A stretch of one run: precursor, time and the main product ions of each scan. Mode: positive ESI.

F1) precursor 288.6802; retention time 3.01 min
mz_values: [110.0720, 223.1555, 178.1330, 116.0705, 70.0680, 111.0781, 251.1509, 95.0575, 86.0941, 162.0555]
intensity_values: [100, 53, 38, 18, 10, 9, 9, 8, 7, 6]

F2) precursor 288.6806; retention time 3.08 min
mz_values: [110.0713, 223.1543, 178.1321, 116.0720, 233.1387, 175.0533, 251.1440, 155.1013, 193.0607, 83.0620]
intensity_values: [100, 38, 27, 17, 12, 10, 7, 6, 6, 6]

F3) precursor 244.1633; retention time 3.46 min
mz_values: [159.0673, 172.0726, 160.0696, 146.0618, 175.0635, 186.0815, 173.0823, 184.0760, 89.0328, 158.0603]
intensity_values: [100, 59, 42, 41, 39, 29, 26, 26, 25, 25]

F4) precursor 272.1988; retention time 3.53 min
mz_values: [272.2003, 159.0677, 270.1847, 172.0748, 185.0858, 173.0774, 175.0597, 160.0655, 161.0799, 174.9018]
intensity_values: [100, 88, 56, 42, 24, 17, 13, 12, 11, 10]

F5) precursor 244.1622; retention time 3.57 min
mz_values: [159.0664, 172.0719, 242.1517, 184.0717, 160.0730, 158.0597, 130.0726, 183.0659, 148.0735, 175.0641]
intensity_values: [100, 37, 29, 26, 20, 12, 10, 10, 9, 7]

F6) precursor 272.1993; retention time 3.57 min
mz_values: [272.2002, 159.0672, 184.0746, 270.1829, 175.0625, 172.0793, 185.0888, 160.0721, 173.0834, 207.1059]
intensity_values: [100, 65, 30, 26, 24, 18, 13, 11, 8, 8]

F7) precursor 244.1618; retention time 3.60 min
mz_values: [159.0665, 184.0780, 185.0800, 172.0779, 130.0630, 162.0554, 158.0600, 186.0509, 242.1449, 173.0773]
intensity_values: [100, 87, 70, 39, 33, 29, 24, 24, 24, 24]

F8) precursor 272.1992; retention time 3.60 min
mz_values: [272.2032, 270.1869, 172.0739, 159.0689, 184.0770, 185.0789, 160.0735, 140.0565, 199.0944, 176.0670]
intensity_values: [100, 89, 51, 49, 39, 23, 15, 14, 12, 12]

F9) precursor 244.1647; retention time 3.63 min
mz_values: [159.0669, 175.0618, 160.0737, 185.0805, 242.1593, 184.0749, 172.0751, 173.0832, 162.0556, 183.0708]
intensity_values: [100, 17, 16, 14, 11, 9, 9, 8, 8, 7]

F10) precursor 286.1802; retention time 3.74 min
mz_values: [286.1813, 159.0681, 198.0876, 270.1900, 184.0750, 172.0784, 162.0553, 175.0633, 160.0724, 185.0768]
intensity_values: [100, 91, 48, 44, 43, 41, 39, 30, 25, 21]

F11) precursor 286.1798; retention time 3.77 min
mz_values: [286.1786, 158.0643, 159.0654, 184.0766, 172.0743, 270.1797, 175.0565, 198.0928, 186.0536, 183.0669]
intensity_values: [100, 38, 35, 33, 23, 22, 20, 20, 19, 16]

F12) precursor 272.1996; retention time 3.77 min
mz_values: [272.1998, 270.1881, 159.0663, 184.0725, 185.0826, 186.0856, 168.0806, 172.0787, 187.0942, 175.0560]
intensity_values: [100, 32, 29, 27, 19, 9, 7, 6, 6, 6]

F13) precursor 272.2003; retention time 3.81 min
mz_values: [272.2010, 270.1861, 159.0695, 172.0749, 185.0824, 184.0762, 168.0809, 175.0623, 160.0731, 130.0583]
intensity_values: [100, 22, 22, 22, 8, 8, 5, 4, 3, 3]

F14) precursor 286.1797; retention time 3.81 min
mz_values: [286.1793, 159.0682, 184.0754, 175.0596, 270.1861, 172.0769, 284.2036, 162.0518, 200.0721, 183.0623]
intensity_values: [100, 54, 51, 38, 35, 28, 27, 26, 18, 18]

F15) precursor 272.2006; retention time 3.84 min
mz_values: [272.2012, 270.1852, 159.0665, 184.0751, 172.0790, 185.0816, 160.0724, 175.0618, 186.0895, 169.0828]
intensity_values: [100, 56, 42, 28, 17, 17, 9, 9, 8, 6]

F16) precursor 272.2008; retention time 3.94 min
mz_values: [272.2025, 159.0674, 270.1851, 184.0765, 172.0764, 185.0813, 186.0875, 198.0873, 160.0685, 173.0831]
intensity_values: [100, 48, 46, 28, 21, 12, 6, 6, 5, 4]

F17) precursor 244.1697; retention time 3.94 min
mz_values: [244.1695, 159.0676, 242.1546, 184.0755, 185.0831, 172.0774, 160.0697, 175.0616, 169.0840, 168.0806]
intensity_values: [100, 62, 27, 24, 17, 14, 10, 5, 4, 3]

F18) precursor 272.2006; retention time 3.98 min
mz_values: [272.2009, 159.0661, 270.1851, 172.0739, 184.0750, 185.0805, 186.0894, 160.0745, 175.0603, 173.0794]
intensity_values: [100, 38, 26, 25, 24, 11, 8, 8, 5, 4]

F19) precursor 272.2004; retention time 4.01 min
mz_values: [272.2012, 270.1855, 159.0674, 172.0737, 184.0766, 185.0813, 186.0874, 173.0809, 160.0707, 175.0647]
intensity_values: [100, 44, 34, 24, 19, 11, 6, 6, 5, 4]

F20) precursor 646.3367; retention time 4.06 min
mz_values: [260.1656, 261.1660, 262.1765, 499.2752, 439.0550, 371.0597, 503.2568, 409.1501]
intensity_values: [100, 41, 12, 11, 9, 8, 7, 5]

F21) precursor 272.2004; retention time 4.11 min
mz_values: [272.2003, 270.1852, 159.0686, 184.0747, 172.0739, 185.0808, 175.0618, 186.0910, 173.0808, 160.0701]
intensity_values: [100, 52, 41, 29, 26, 16, 10, 9, 9, 6]

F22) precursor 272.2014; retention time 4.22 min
mz_values: [272.2015, 270.1855, 159.0678, 184.0758, 172.0753, 185.0829, 175.0615, 186.0885, 160.0729, 173.0801]
intensity_values: [100, 45, 42, 29, 20, 20, 9, 8, 6, 6]

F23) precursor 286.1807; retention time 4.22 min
mz_values: [286.1813, 159.0684, 184.0734, 175.0639, 198.0880, 188.0695, 158.0595, 172.0755, 162.0535, 174.0559]
intensity_values: [100, 74, 41, 39, 33, 27, 19, 19, 18, 12]

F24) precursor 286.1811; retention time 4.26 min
mz_values: [286.1787, 159.0669, 184.0739, 198.0910, 175.0621, 172.0766, 162.0556, 186.0655, 183.0644, 188.0690]
intensity_values: [100, 77, 56, 52, 46, 27, 22, 21, 16, 12]

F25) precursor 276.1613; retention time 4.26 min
mz_values: [274.1791, 175.0624, 159.0671, 188.0690, 162.0566, 160.0749, 172.0700, 202.0850, 186.0835, 273.2025]
intensity_values: [100, 38, 17, 16, 9, 8, 8, 8, 7, 6]

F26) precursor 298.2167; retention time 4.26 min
mz_values: [298.2156, 159.0655, 172.0770, 184.0747, 173.0791, 186.0918, 296.1955, 212.1068, 226.1258, 189.0778]
intensity_values: [100, 39, 34, 17, 15, 14, 11, 9, 9, 8]

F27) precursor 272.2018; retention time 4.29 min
mz_values: [272.2019, 270.1858, 159.0679, 184.0756, 172.0755, 185.0818, 186.0888, 173.0805, 160.0716, 168.0809]
intensity_values: [100, 49, 49, 28, 24, 12, 7, 6, 5, 4]

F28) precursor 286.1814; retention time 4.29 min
mz_values: [286.1793, 159.0674, 184.0748, 175.0633, 198.0905, 172.0751, 158.0585, 162.0550, 160.0741, 212.1077]
intensity_values: [100, 54, 51, 39, 38, 25, 22, 18, 15, 13]

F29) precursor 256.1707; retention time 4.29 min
mz_values: [186.0549, 159.0694, 175.0597, 256.1699, 184.0769, 185.0816, 146.0621, 169.0834, 188.0650, 189.0780]
intensity_values: [100, 52, 43, 39, 36, 28, 21, 19, 18, 17]

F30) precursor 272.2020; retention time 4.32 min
mz_values: [272.2018, 270.1860, 159.0676, 184.0753, 172.0745, 185.0822, 173.0813, 186.0878, 160.0717, 168.0799]
intensity_values: [100, 44, 40, 25, 21, 11, 6, 6, 5, 3]

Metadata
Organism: Pseudomonas aeruginosa
MS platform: microTOF LC
Study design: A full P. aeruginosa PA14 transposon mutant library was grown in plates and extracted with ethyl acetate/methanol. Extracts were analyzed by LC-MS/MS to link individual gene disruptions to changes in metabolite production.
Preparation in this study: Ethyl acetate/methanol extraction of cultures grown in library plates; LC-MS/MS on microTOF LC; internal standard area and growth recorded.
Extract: ethyl acetate/methanol
Strain: PA14
Genotype: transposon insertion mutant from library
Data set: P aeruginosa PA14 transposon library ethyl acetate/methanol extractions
